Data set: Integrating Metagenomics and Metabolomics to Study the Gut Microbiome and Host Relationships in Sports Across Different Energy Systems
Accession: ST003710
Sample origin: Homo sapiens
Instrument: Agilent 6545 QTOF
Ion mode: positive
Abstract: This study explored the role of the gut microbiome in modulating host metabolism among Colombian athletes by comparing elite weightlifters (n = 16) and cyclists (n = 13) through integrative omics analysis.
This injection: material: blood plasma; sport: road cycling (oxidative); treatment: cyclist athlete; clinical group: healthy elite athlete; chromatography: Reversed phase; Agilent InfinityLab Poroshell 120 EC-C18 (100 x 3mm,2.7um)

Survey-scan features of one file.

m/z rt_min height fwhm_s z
73.938 0.13 1.5e3 8 -
90.957 0.31 1.4e3 5 -
225.132 0.31 1.1e3 10 -
93.956 0.33 1.1e3 13 -
206.916 0.41 1.5e3 4 -
99.959 0.46 1.7e3 22 -
96.937 0.46 1.3e3 8 -
101.941 0.49 1.3e3 4 -
118.943 0.51 1.6e3 10 -
67.935 0.51 1.3e3 3 -
68.999 0.54 6.9e3 3 -
69.996 0.54 6.4e3 3 -
959.966 0.56 5.2e3 4 -
672.778 0.56 1.9e3 4 -
943.991 0.56 1.5e3 8 -
381.078 0.61 5.9e3 4 -
175.119 0.61 3.3e3 7 -
199.990 0.61 2.0e3 3 -
279.056 0.62 6.8e3 3 -
146.117 0.62 6.5e3 3 -
389.973 0.62 2.7e3 3 -
959.196 0.64 7.0e3 3 -
85.028 0.64 6.3e3 4 -
682.063 0.64 6.3e3 4 -
142.086 0.64 6.2e3 4 -
145.049 0.64 5.6e3 3 -
135.044 0.64 4.0e3 4 -
485.359 0.64 3.7e3 4 -
996.134 0.64 3.1e3 3 -
194.117 0.64 2.5e3 3 -
241.155 0.64 2.4e3 4 -
258.110 0.64 2.1e3 4 -
98.097 0.64 1.3e3 4 -
983.176 0.64 1.2e3 6 -
990.128 0.66 4.3e3 4 1
119.049 0.66 3.7e3 4 -
138.054 0.66 3.1e3 5 -
698.036 0.66 2.8e3 5 1
923.220 0.66 2.8e3 4 1
367.991 0.66 2.5e3 5 -
